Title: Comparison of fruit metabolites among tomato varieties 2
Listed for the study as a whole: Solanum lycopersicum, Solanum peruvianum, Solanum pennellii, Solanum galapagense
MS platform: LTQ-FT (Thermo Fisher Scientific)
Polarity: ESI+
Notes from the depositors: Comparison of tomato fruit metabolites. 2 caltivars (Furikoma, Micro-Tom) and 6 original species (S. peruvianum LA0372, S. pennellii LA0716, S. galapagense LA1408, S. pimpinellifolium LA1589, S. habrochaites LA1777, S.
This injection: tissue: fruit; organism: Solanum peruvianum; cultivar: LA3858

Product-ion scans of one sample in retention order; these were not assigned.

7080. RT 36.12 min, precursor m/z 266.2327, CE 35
50-100%:
238.0242,249.0225,201.9976
5-20%:
166.0953,257.7672,174.0515,167.1234
0-5%:
203.0886,174.9480,223.0095,239.1112,222.2128,194.9998,221.0540,138.0332,230.0115

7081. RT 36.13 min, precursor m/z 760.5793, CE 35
50-100%:
575.5479
20-50%:
497.8104,547.3355,478.3345,500.1138,616.3711
5-20%:
473.7795,503.2581,488.9180,742.1428,634.2946,588.7343,522.2485,504.5508,656.2086,604.2770,505.7698,484.3207

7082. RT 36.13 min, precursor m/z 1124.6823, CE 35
50-100%:
1066.5730
20-50%:
1065.5447,1106.6504
5-20%:
1105.7339,995.6025
0-5%:
1038.5918,1067.5522,994.5605,1096.6084,864.5366,1062.7605,949.6172,863.5157,1037.5260,1095.5887

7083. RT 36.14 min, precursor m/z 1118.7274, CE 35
50-100%:
777.6349,1077.3455
20-50%:
822.6542,1082.9480,978.6361,1100.3923,685.4692
5-20%:
429.3690

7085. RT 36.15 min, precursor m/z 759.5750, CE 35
50-100%:
502.4107,496.4029
20-50%:
503.3420,477.2057,479.4812,497.3461
5-20%:
282.1407,520.2700,575.4114,712.6194,697.3257,397.1505,503.9868,726.8666,556.6658,576.7316
0-5%:
597.0264,574.2548

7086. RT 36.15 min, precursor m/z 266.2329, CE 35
50-100%:
238.0188
20-50%:
201.9329,249.0722
5-20%:
173.9917,166.0006,167.1578
0-5%:
222.1795,250.7754,238.9792,225.0304,246.9392,223.0721,137.9245,258.2989,194.9560,136.0515,175.0008

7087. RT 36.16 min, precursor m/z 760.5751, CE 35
50-100%:
503.3766,504.2337,498.4836,601.2582,497.4266,722.0381
20-50%:
575.4368,549.3593,585.3938,434.5190,545.4030,712.2698,649.2247,548.4655,620.4283,282.1914,480.4218,587.8599

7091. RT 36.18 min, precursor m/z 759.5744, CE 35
50-100%:
496.3138,478.3195,502.3886
20-50%:
503.3454,741.1025,668.9919,575.3967
5-20%:
705.1954,635.1522,520.5112,421.9193,725.1846,687.1877,723.5796,612.0617,479.4150,713.2219
0-5%:
622.8713

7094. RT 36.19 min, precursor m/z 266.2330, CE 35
50-100%:
237.9692,248.9934,201.9350
5-20%:
167.0634,166.1263,174.0365,257.8450,138.0873
0-5%:
195.1212,239.0240,223.1048,220.2034,222.1089,225.1337,257.1207,174.8646

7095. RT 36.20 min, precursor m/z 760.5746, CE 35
50-100%:
575.4578
20-50%:
503.0112,577.6740,662.6724
5-20%:
498.6710,743.3945,310.3224,504.3864,497.4973,729.1803,742.6633,616.1943,453.1462,588.3748,496.0350,281.9014,751.5457,573.1166

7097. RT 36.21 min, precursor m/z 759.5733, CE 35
50-100%:
496.3610,478.5117
20-50%:
479.3953,502.6141,497.2424,741.5428
5-20%:
605.5185,503.5762,520.5462,667.9598,578.2517,619.9001,575.7180,576.4199,610.2068,687.3745,443.4784
0-5%:
617.1934

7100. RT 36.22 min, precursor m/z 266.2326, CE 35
50-100%:
238.0395,249.1780,202.0453
5-20%:
166.0234,174.0111,248.1348,167.1456
0-5%:
138.1277,223.0900,229.9940,239.0192,251.2104,222.0956,245.8489,203.1618,258.2991,175.1334,99.9154

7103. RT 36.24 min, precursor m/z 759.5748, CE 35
50-100%:
502.3942
20-50%:
503.4810,497.3688,496.3636
5-20%:
478.2031,561.2867,667.8771,225.1602,574.4360,618.6422,310.2040,661.4760,325.1516,603.2380,479.3006
0-5%:
608.4069,680.9308,520.3124

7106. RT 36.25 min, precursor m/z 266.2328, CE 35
50-100%:
237.9559,202.0102
20-50%:
249.0986
5-20%:
166.0445,174.0132,167.1513
0-5%:
195.0918,119.1612,222.9921,203.1308,256.9487,138.1079,251.1266,230.1481,175.0369,225.1646

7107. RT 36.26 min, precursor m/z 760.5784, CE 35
50-100%:
575.5345
20-50%:
731.4360,588.3970
5-20%:
504.6799,598.0556,619.5692,473.2610,714.8399,743.0414,742.3018,662.4504,474.4777,686.7558,713.0297,343.1168,522.3498,468.1360,644.3619

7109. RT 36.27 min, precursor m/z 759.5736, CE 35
50-100%:
502.1724,496.4254,478.4055
20-50%:
503.0744,711.8660,520.1857,497.3719,533.5079
5-20%:
308.2761,575.3348,738.5381,587.6442,479.4994,400.4866,288.2251,325.7364
0-5%:
447.2137,505.5815

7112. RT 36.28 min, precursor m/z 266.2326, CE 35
50-100%:
249.0200,237.9299,202.0858
5-20%:
166.0002,167.0464,174.0767
0-5%:
223.0781,175.0752,195.1216,251.7279,221.2438,258.2804,203.1183,239.2405,138.0837,225.1248,239.9501,230.1284

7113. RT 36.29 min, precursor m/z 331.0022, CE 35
50-100%:
252.9348,254.8849
20-50%:
177.0202
5-20%:
175.0263,99.0677

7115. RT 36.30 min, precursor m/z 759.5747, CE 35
50-100%:
502.4263,497.1778,496.5172,576.6575,737.5413
20-50%:
575.6236,503.5642,479.4617,504.2528,605.8705,723.3114
5-20%:
468.9321,581.3629,597.6668,520.2047,505.7404,423.0269

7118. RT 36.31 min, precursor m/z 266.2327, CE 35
50-100%:
238.0547,249.0849
20-50%:
202.0766
5-20%:
248.2154,166.1048,173.9700,257.7083
0-5%:
167.0365,220.0467,203.1896,222.2430,221.1126,256.9451,138.1084,195.0317,119.1593,239.1062,223.1424

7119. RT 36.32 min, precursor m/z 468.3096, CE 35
50-100%:
450.3148
20-50%:
184.1392

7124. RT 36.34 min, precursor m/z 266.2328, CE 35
50-100%:
237.9503,249.0293
20-50%:
202.0124
5-20%:
166.0390,167.0089
0-5%:
138.0769,195.1293,174.0160,228.0572,203.1356,119.0450,220.0768,239.0221,219.2775,246.9935,251.2292,175.1827,258.2336

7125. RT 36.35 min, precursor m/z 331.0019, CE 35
50-100%:
252.9532,254.9903
20-50%:
176.9746
5-20%:
175.0793,99.0938
0-5%:
295.2215,148.1577,313.3464,130.0652

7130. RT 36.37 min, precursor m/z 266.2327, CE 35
50-100%:
238.0610,249.0672,202.0964
5-20%:
174.0382,166.0136,257.8022,167.0225
0-5%:
203.0419,239.1574,138.1000,251.0621,223.0015,174.9730,221.2411,159.9571,195.0516,250.2169

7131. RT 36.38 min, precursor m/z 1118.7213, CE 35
50-100%:
623.2192,1100.5312,838.1393,1006.0564
20-50%:
666.4849,569.6224,682.2954,1058.4050,987.5911

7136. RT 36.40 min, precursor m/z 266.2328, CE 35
50-100%:
249.0337,237.9704
20-50%:
202.0047
5-20%:
257.7633,166.0021,174.0136,167.0822
0-5%:
223.0179,195.0442,251.0614,250.0930,203.1344,228.7660,138.0370

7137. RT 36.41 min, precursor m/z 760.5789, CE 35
50-100%:
575.4210,619.5096,558.6939
20-50%:
730.4249,497.5271,503.4518,480.4576,432.0934,580.0018,547.2819,576.9938,429.8718,479.2480,707.2861
5-20%:
678.8255,743.3417,742.2392,714.1889

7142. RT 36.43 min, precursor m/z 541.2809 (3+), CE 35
50-100%:
736.5070
5-20%:
491.3480,509.7090,525.6052
0-5%:
497.8642,679.8137,582.8200,680.4532,737.3947,482.1166,456.3187,626.1793,474.8165,533.4969,453.7526

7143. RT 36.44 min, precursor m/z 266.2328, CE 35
50-100%:
237.9188,249.0958,202.0293
5-20%:
165.9580,174.0644,167.0465
0-5%:
203.0251,238.9337,137.9831,222.1519,197.8629,204.2442,175.0466,223.1422,251.0270,208.0975,151.1196,221.1926

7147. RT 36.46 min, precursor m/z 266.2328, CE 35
50-100%:
238.0094,201.9605,248.9951
5-20%:
166.1369,167.0459,258.2560,174.0784
0-5%:
195.1729,138.0613,175.1055,196.9288,251.0505,238.8657,202.9903,222.9730,225.2378,222.1449,249.7948
